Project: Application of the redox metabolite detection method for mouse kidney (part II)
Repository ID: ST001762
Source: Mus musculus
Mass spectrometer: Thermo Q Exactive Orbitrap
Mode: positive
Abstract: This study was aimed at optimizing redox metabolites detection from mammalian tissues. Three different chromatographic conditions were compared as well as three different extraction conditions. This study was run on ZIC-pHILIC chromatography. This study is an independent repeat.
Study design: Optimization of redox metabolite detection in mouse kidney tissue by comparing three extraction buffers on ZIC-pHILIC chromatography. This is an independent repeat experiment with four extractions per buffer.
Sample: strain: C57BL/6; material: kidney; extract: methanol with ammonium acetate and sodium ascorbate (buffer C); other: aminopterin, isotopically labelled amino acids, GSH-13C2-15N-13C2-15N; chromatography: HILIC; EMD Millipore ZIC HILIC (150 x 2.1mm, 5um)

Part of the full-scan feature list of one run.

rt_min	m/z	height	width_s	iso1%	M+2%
11.32	261.155	2.5e5	22	-	-
11.32	140.995	2.4e5	13	-	-
11.32	471.059	2.3e5	15	-	-
11.32	278.087	2.1e5	6	-	-
11.32	149.064	2.1e5	11	-	-
11.32	137.046	2.0e5	46	-	-
11.32	306.129	1.7e5	17	-	-
11.32	335.135	1.2e5	30	-	-
11.32	98.984	1.2e5	19	-	-
11.32	122.027	1.2e5	17	-	-
11.32	204.087	1.1e5	9	-	-
11.32	291.082	9.5e4	9	-	-
11.32	172.170	8.3e4	13	-	-
11.36	104.111	7.6e5	30	-	-
11.36	669.162	4.6e5	13	42	-
11.36	465.052	4.6e5	15	-	-
11.36	235.128	3.8e5	19	-	-
11.36	88.076	3.6e5	65	-	-
11.36	399.144	3.5e5	28	-	-
11.36	352.117	3.2e5	13	-	-
11.36	104.115	2.7e5	13	-	-
11.36	104.118	2.4e5	19	-	-
11.36	691.145	2.1e5	11	-	-
11.36	259.140	1.5e5	11	-	-
11.36	421.335	1.4e5	17	-	-
11.36	189.135	8.4e4	26	-	-
11.39	299.085	7.8e5	15	-	-
11.39	128.071	7.1e5	17	-	-
11.39	385.208	5.0e5	13	-	-
11.39	228.196	3.1e5	448	-	-
11.39	746.553	3.1e5	21	-	-
11.39	519.170	3.1e5	11	-	-
11.39	688.972	2.0e5	13	-	-
11.39	315.058	1.8e5	13	-	-
11.39	325.143	1.7e5	22	-	-
11.39	243.061	1.6e5	13	-	-
11.39	416.202	1.4e5	13	-	-
11.39	447.347	1.2e5	131	-	-
11.39	260.196	8.6e4	15	-	-
11.43	507.123	6.3e5	15	15	-
11.43	689.358	2.5e5	11	-	-
11.43	321.051	2.4e5	22	-	-
11.43	384.093	2.1e5	17	-	-
11.43	274.139	1.9e5	11	-	-
11.43	389.068	1.7e5	17	-	-
11.43	177.087	1.7e5	17	-	-
11.43	182.084	1.3e5	9	-	-
11.43	537.600	1.3e5	11	-	-
11.43	749.188	9.2e4	9	-	-
11.43	399.250	8.9e4	94	-	-
11.47	233.124	9.3e5	13	-	-
11.47	263.087	7.7e5	13	-	-
11.47	281.029	2.5e5	15	-	-
11.47	249.144	2.4e5	19	-	-
11.47	244.071	2.0e5	13	-	-
11.47	495.060	1.3e5	15	-	-
11.47	346.126	8.8e4	11	-	-
11.47	226.180	7.7e4	352	-	-
11.47	167.154	7.5e4	9	-	-
11.50	192.050	1.0e6	15	-	-
11.50	146.165	5.8e5	26	-	-
11.50	332.109	4.0e5	13	-	-
11.50	537.099	3.0e5	15	-	-
11.50	306.093	2.4e5	15	-	-
11.50	553.169	2.0e5	11	-	-
11.50	385.015	2.0e5	15	-	-
11.50	297.122	1.9e5	15	-	-
11.50	174.040	1.9e5	35	-	-
11.50	301.150	1.4e5	13	-	-
11.50	575.151	1.3e5	9	-	-
11.50	232.042	1.0e5	9	-	-
11.50	446.090	9.3e4	11	-	-
11.50	230.027	9.2e4	26	-	-
11.50	411.235	7.3e4	9	-	-
11.54	405.127	3.0e5	15	-	-
11.54	287.037	2.7e5	24	-	-
11.54	307.161	2.4e5	13	-	-
11.54	322.047	9.1e4	15	-	-
11.54	89.107	8.5e4	20	-	-
11.54	355.066	7.5e4	9	-	-
11.58	262.139	1.1e6	17	11	-
11.58	191.102	5.3e5	15	-	-
11.58	333.084	4.8e5	13	-	-
11.58	287.135	4.4e5	15	-	-
11.58	355.019	4.3e5	15	-	-
11.58	269.116	1.7e5	15	-	-
11.58	314.095	1.3e5	9	-	-
11.58	350.119	1.2e5	15	-	-
11.58	290.098	7.9e4	15	-	-
11.58	377.001	7.7e4	11	-	-
11.58	365.105	7.6e4	17	-	-
11.61	365.160	1.1e5	13	-	-
11.61	283.019	1.1e5	9	-	-
11.61	275.135	9.9e4	20	-	-
11.61	266.115	8.4e4	33	-	-
11.65	290.146	6.7e5	15	7	-
11.65	142.948	2.5e5	20	-	-
11.65	168.990	2.0e5	15	-	-
11.65	190.972	7.3e4	9	-	-
11.65	213.084	7.2e4	11	-	-
11.65	333.140	7.0e4	17	-	-
11.68	265.111	6.9e5	39	-	-
11.68	304.161	4.4e5	15	12	-
11.68	132.102	3.8e5	26	-	-
11.68	247.140	3.8e5	15	-	-
11.68	304.079	1.1e5	17	-	-
11.68	300.192	1.0e5	28	-	-
11.68	122.071	9.6e4	33	-	-
11.68	156.948	8.0e4	11	-	-
11.68	150.979	7.8e4	11	-	-
11.68	345.127	7.2e4	11	-	-
11.72	486.202	2.7e5	15	25	-
11.72	115.123	8.7e4	113	-	-
11.72	221.149	8.2e4	11	-	-
11.76	307.124	2.2e5	17	-	-
11.76	590.090	1.9e5	17	-	-
11.76	114.066	1.7e5	15	-	-
11.76	177.039	9.2e4	26	-	-
11.76	276.119	9.0e4	28	-	-
11.76	204.087	7.8e4	57	-	-
11.76	657.124	7.4e4	15	-	-
11.79	484.277	2.8e5	20	26	-
11.79	225.071	2.4e5	50	-	-
11.79	190.034	1.5e5	44	-	-
11.79	269.098	1.4e5	31	-	-
11.79	385.005	1.1e5	26	-	-
11.79	688.894	1.1e5	11	-	-
11.79	338.155	9.2e4	13	-	-
11.79	484.117	7.7e4	13	-	-
11.79	370.098	7.6e4	17	-	-
11.79	651.110	7.4e4	17	-	-
11.79	375.053	7.0e4	9	-	-
11.83	635.141	6.6e5	17	30	11
11.83	316.161	4.9e5	20	11	-
11.83	292.042	2.9e5	15	-	-
11.83	249.071	2.5e5	15	-	-
11.83	308.081	1.5e5	9	-	-
11.83	296.998	1.5e5	13	-	-
11.83	566.177	1.1e5	13	-	-
11.83	172.116	1.0e5	151	-	-
11.83	311.164	1.0e5	153	-	-
11.83	185.077	1.0e5	20	-	-
11.83	993.706	1.0e5	24	-	-
11.83	671.074	9.1e4	13	-	-
11.83	322.077	8.5e4	13	-	-
11.83	275.016	8.5e4	13	-	-
11.83	440.144	7.6e4	11	-	-
11.83	814.148	7.4e4	17	-	-
11.85	746.468	1.5e5	12	-	-
11.87	709.935	7.8e5	33	-	-
11.87	709.792	6.6e5	35	-	-
11.87	621.444	5.5e5	33	-	-
11.87	710.365	3.4e5	41	-	-
11.87	711.127	2.8e5	13	33	-
11.87	278.033	2.6e5	33	-	-
11.87	684.256	2.3e5	15	29	-
11.87	669.079	2.2e5	13	-	-
11.87	733.109	2.0e5	11	-	-
11.87	262.050	1.9e5	20	-	-
11.87	363.023	1.9e5	20	-	-
11.87	755.091	1.1e5	13	-	-
11.87	349.074	9.7e4	17	-	-
11.87	664.785	8.1e4	26	-	-
11.87	259.021	7.0e4	15	-	-
11.90	710.078	7.5e5	37	-	-
11.90	142.938	5.9e5	17	-	-
11.90	487.156	4.6e5	15	23	-
11.90	621.570	4.3e5	31	-	-
11.90	253.103	3.4e5	35	-	-
11.90	621.194	3.3e5	39	-	-
11.90	262.887	3.0e5	13	-	-
11.90	710.508	2.1e5	26	-	-
11.90	379.238	1.7e5	227	-	-
11.90	544.457	1.4e5	74	40	-
11.90	384.077	1.3e5	20	-	-
11.90	621.820	1.2e5	37	-	-
11.90	237.108	1.1e5	44	-	-
11.90	270.064	8.7e4	17	-	-
11.90	399.053	7.6e4	11	-	-
11.90	734.570	7.5e4	24	-	-
11.90	137.983	7.2e4	9	-	-
11.90	993.307	7.1e4	22	-	-
11.94	444.032	6.7e5	26	12	-
11.94	710.221	5.4e5	35	-	-
11.94	278.572	1.2e5	20	-	-
11.94	686.165	8.8e4	13	-	-
11.94	210.061	8.5e4	39	-	-
11.94	238.092	7.4e4	9	-	-
11.94	240.906	7.3e4	9	-	-
11.94	218.974	7.1e4	15	-	-
11.94	517.429	7.0e4	85	-	-
11.98	828.257	2.9e5	31	-	-
11.98	621.695	2.2e5	39	-	-
11.98	320.109	1.6e5	13	-	-
11.98	164.920	1.5e5	24	-	-
11.98	466.014	1.5e5	20	-	-
11.98	304.079	9.2e4	17	-	-
12.01	621.319	4.3e5	37	-	-
12.01	709.649	2.6e5	41	33	-
12.01	337.171	1.8e5	24	-	-
